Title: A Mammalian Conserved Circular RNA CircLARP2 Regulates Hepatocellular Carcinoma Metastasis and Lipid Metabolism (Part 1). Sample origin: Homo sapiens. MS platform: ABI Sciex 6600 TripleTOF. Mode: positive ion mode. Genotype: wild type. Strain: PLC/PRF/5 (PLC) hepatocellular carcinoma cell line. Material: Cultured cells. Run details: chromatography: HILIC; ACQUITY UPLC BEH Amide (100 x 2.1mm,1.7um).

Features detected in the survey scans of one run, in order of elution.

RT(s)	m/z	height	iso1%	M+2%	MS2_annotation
1054	902.814	2.1e9	64	29	TG 54:3, C57H104O6 [M+NH4]+
1054	603.533	1.2e9	43	11	C39H71O4+
1054	859.770	2.2e7	59	26	C55H102O6 [M+H]+
1055	876.799	3.7e9	62	21	TG 52:2, C55H102O6 [M+NH4]+
1055	577.518	1.4e9	40	8	C37H69O4+
1055	850.784	1.4e9	59	18
1055	551.502	2.9e8	40	8	C35H67O4+
1056	824.768	1.6e8	58	16
1058	855.740	2.7e7	54	17
1059	575.502	8.8e7	41	-
1059	549.487	6.8e7	38	-	C35H65O4+
1059	882.756	4.6e7	28	-
1059	629.549	3.5e7	49	-	C41H73O4+
1059	908.770	2.8e7	31	-
1059	928.831	2.2e8	66	-	TG 56:4, C59H106O6 [M+NH4]+
1059	369.351	2.1e8	30	4	C27H45+
1059	744.664	5.9e7	56	18	CE 24:5, C51H82O2 [M+NH4]+
1059	832.774	3.4e7	61	-	C53H98O5 [M+NH4]+
1059	910.821	3.0e7	68	-	C59H108NO5+
1059	884.804	2.7e7	57	-
1059	957.864	2.2e7	-	-
1060	954.846	7.0e7	76	-	TG 58:5, C61H108O6 [M+NH4]+
1060	601.518	3.8e7	37	-	C39H69O4+
1060	858.789	2.9e7	56	-	C55H100O5 [M+NH4]+
1060	749.619	2.3e7	56	16
1061	770.679	3.1e7	59	19
1062	589.554	6.7e7	49	-
1062	936.837	3.1e7	-	-
1063	916.831	3.7e8	67	-	TG 55:3, C58H106O6 [M+NH4]+
1063	617.549	1.2e8	43	12	C40H73O4+
1063	944.860	5.2e7	59	-
1063	895.770	4.5e7	64	-	C56H104O6 [M+Na]+
1063	890.815	6.2e8	64	25	TG 53:2, C56H104O6 [M+NH4]+
1063	864.799	2.9e8	61	21	TG 51:1, C54H102O6 [M+NH4]+
1063	591.534	1.5e8	43	10
1063	565.518	4.2e7	41	10	C36H69O4+
1063	980.862	3.4e7	70	45	C63H110O6 [M+NH4]+
1063	921.785	2.8e7	70	26
1064	563.539	1.9e8	41	8
1064	535.508	1.7e8	38	-
1064	834.789	1.3e8	57	-	C53H100O5 [M+NH4]+
1064	561.523	9.5e7	42	-
1064	808.774	8.5e7	56	23	TG O-48:1, C51H98O5 [M+NH4]+
1064	509.492	5.0e7	36	8
1064	862.820	4.9e7	52	-
1064	838.782	4.4e7	61	18	TG 49:0, C52H100O6 [M+NH4]+
1064	934.824	3.1e7	71	-
1064	1006.877	2.2e7	74	41	TG 62:7, C65H112O6 [M+NH4]+
1064	649.518	2.1e7	51	-
1065	537.524	9.9e7	40	8
1065	942.846	5.5e7	70	-	TG 57:4, C60H108O6 [M+NH4]+
1065	869.755	2.1e7	66	23
1065	860.805	7.1e7	61	-	C55H106NO5+
1065	839.744	3.9e7	66	17
1065	587.539	3.0e7	44	-
1065	813.729	2.8e7	56	16
1065	589.518	2.4e7	50	-
1066	937.841	2.1e7	-	-
1067	673.588	7.3e7	48	13	C45H78O2 [M+Na]+
1068	935.802	3.1e7	-	-
1068	930.846	6.9e8	66	-
1068	1019.950	9.4e7	74	33
1068	959.880	3.6e7	-	-
1069	369.351	4.5e9	30	4	C27H45+
1069	1319.232	3.2e8	98	49
1069	668.633	3.1e8	52	13	CE 18:1, C45H78O2 [M+NH4]+
1069	243.210	5.9e7	20	-	C18H27+
1069	257.226	5.2e7	18	-	C19H29+
1069	215.179	4.1e7	19	-	C16H23+
1069	259.242	3.9e7	22	-
1069	287.273	3.9e7	24	-
1069	273.257	2.9e7	23	-	C20H33+
1069	229.195	2.8e7	16	-	C17H25+
1069	233.226	2.3e7	17	-	C17H29+
1069	247.241	2.3e7	22	-	C18H31+
1069	203.179	2.3e7	15	-	C15H23+
1069	201.163	2.2e7	20	-
1070	631.565	2.3e8	46	12	C41H75O4+
1070	1293.217	8.0e7	94	44
1071	904.830	1.6e9	64	24	TG 54:2, C57H106O6 [M+NH4]+
1071	848.805	2.2e7	60	23
1072	878.815	1.0e9	62	21	TG 52:1, C55H104O6 [M+NH4]+
1072	605.549	4.5e8	43	11	C39H73O4+
1072	852.799	2.3e8	60	18
1072	932.856	2.2e8	40	12
1072	579.534	2.0e8	40	9
1072	549.523	3.6e7	39	-
1072	822.790	2.2e7	51	21	C52H104NO5+
1073	956.862	1.1e8	67	-	TG 58:4, C61H110O6 [M+NH4]+
1073	657.580	2.1e7	44	-
1074	603.533	3.0e8	43	-	C39H71O4+
1074	909.786	5.5e7	60	21	C57H106NaO6+
1074	883.771	4.2e7	56	18	C55H104O6 [M+Na]+
1074	577.518	3.5e8	43	-	C37H69O4+
1074	860.805	1.3e8	60	-	C55H102O5 [M+NH4]+
1074	551.502	9.2e7	-	-	C35H67O4+
1074	886.820	4.9e7	67	-	C57H108NO5+
1075	834.789	1.0e8	57	-
1075	746.679	2.9e7	65	17	CE 24:4, C51H84O2 [M+NH4]+
1075	865.761	2.3e7	65	-
1075	982.877	2.9e7	81	-	TG 60:5, C63H112O6 [M+NH4]+
1075	839.745	2.6e7	63	-
1076	383.366	2.8e7	30	-	C28H47+
1077	944.862	1.3e8	74	40	TG 57:3, C60H110O6 [M+NH4]+
1077	619.565	3.5e7	46	13	C40H75O4+
1077	645.580	2.5e7	46	14
1078	589.554	6.6e8	44	12
1078	862.820	5.6e8	62	-	C55H104O5 [M+NH4]+
1078	918.846	2.4e8	63	25	TG 55:2, C58H108O6 [M+NH4]+
1078	890.851	1.2e8	61	-
1078	892.828	1.2e8	64	25	TG 53:1, C56H106O6 [M+NH4]+
1078	867.776	1.1e8	59	19
1078	888.836	9.7e7	62	-	C57H106O5 [M+NH4]+
1078	845.794	8.2e7	62	23
1078	970.878	2.4e7	73	-	TG 59:4, C62H112O6 [M+NH4]+
1079	563.539	1.3e9	42	9
1079	552.506	3.7e7	-	-
1079	537.523	6.8e8	39	8
1079	836.805	5.1e8	61	22	C53H102O5 [M+NH4]+
1079	819.778	6.7e7	61	17	C53H102O5 [M+H]+
1080	841.760	1.0e8	57	19
1081	810.789	9.0e7	57	17	TG O-48:0, C51H100O5 [M+NH4]+
1081	815.745	3.1e7	53	20
1084	958.877	5.8e8	69	36	TG 58:3, C61H112O6 [M+NH4]+
1084	659.596	1.1e8	49	16	C43H79O4+
1084	986.907	1.0e8	58	23
1084	963.833	4.7e7	62	20	C61H112NaO6+
1084	984.893	1.2e8	74	-	TG 60:4, C63H114O6 [M+NH4]+
1085	932.862	7.5e8	65	28	TG 56:2, C59H110O6 [M+NH4]+
1085	633.580	1.3e8	44	10	C41H77O4+
1085	937.818	7.0e7	59	18
1085	876.836	2.9e7	74	-
1085	603.570	2.2e7	51	16
1086	906.846	5.0e8	64	24	TG 54:1, C57H108O6 [M+NH4]+
1086	880.831	1.5e8	64	19	TG 52:0, C55H106O6 [M+NH4]+
1086	605.549	9.4e7	44	-	C39H73O4+
1086	577.554	7.9e7	40	8
1086	607.565	6.0e7	44	9
1086	631.565	5.9e7	43	-	C41H75O4+
1086	551.539	5.0e7	38	7	C36H71O3+
1086	579.534	4.7e7	36	7
1086	911.802	4.6e7	59	20
1086	850.821	4.5e7	62	25
1088	369.351	1.0e9	30	5	C27H45+
1088	696.664	7.4e7	51	14	CE 20:1, C47H82O2 [M+NH4]+
1088	1375.295	5.0e7	107	60
1089	701.619	6.6e7	56	15
1089	888.836	5.2e7	59	-
1089	1349.279	3.4e7	98	54
1090	972.894	7.0e7	72	35	TG 59:3, C62H114O6 [M+NH4]+
1091	946.877	7.5e7	73	31	TG 57:2, C60H112O6 [M+NH4]+
1092	890.852	1.3e8	67	-	C57H112NO5+
1092	617.585	1.0e8	43	14
1092	563.539	9.3e7	41	-
1092	895.807	4.6e7	62	22
1092	920.859	3.5e7	76	24
1093	591.570	4.3e8	44	10
1093	864.836	2.4e8	60	26	C55H106O5 [M+NH4]+
1093	869.791	8.8e7	63	22
1093	892.865	8.4e7	59	16
1093	537.523	6.0e7	38	9
1093	918.882	3.7e7	58	-
1093	916.868	3.6e7	76	-	C59H110O5 [M+NH4]+
1093	847.810	3.1e7	65	20	C55H107O5+
1093	565.554	3.0e8	42	9
1094	838.820	6.5e7	58	18	C53H104O5 [M+NH4]+
1094	843.776	2.5e7	59	17
1097	986.908	5.3e8	70	38	TG 60:3, C63H116O6 [M+NH4]+
1097	687.627	1.2e8	52	18	C45H83O4+
1097	1014.939	8.3e7	67	28
1097	1012.925	7.7e7	76	-
1097	991.865	5.1e7	69	27	C63H116NaO6+
1098	960.893	5.9e8	67	28	TG 58:2, C61H114O6 [M+NH4]+
1098	661.612	8.6e7	41	13
1098	965.849	6.2e7	60	21	C61H114NaO6+
1099	934.878	2.1e8	67	25
1099	939.834	2.7e7	65	20
1100	908.862	5.1e7	61	20	TG 54:0, C57H110O6 [M+NH4]+
1102	1000.925	6.1e7	74	40	TG 61:3, C64H118O6 [M+NH4]+
1103	974.909	8.3e7	68	29	TG 59:2, C62H116O6 [M+NH4]+
1103	755.666	4.4e7	58	15
1104	729.651	4.5e7	54	16
1104	750.711	3.0e7	59	23	CE 24:2, C51H88O2 [M+NH4]+
1104	369.351	5.3e8	30	4	C27H45+
1104	948.893	3.9e7	66	26	TG 57:1, C60H114O6 [M+NH4]+
1104	918.883	3.7e7	67	-	C59H112O5 [M+NH4]+
1104	724.695	3.6e7	57	14	CE 22:1, C49H86O2 [M+NH4]+
1104	1431.358	3.3e7	107	64
1106	619.601	9.2e7	44	12
1106	892.867	5.6e7	71	30	C57H114NO5+
1106	565.555	3.5e7	38	9
1106	897.823	2.4e7	63	20
1107	649.590	1.4e8	50	12
1107	593.586	6.8e7	42	10
1107	948.871	5.3e7	74	27
1107	866.852	2.2e7	58	19
1108	1014.940	2.4e8	76	-	TG 62:3, C65H120O6 [M+NH4]+
1108	715.658	4.7e7	53	16	C47H87O4+
1108	623.575	4.2e7	44	10
1108	1042.970	3.9e7	68	28
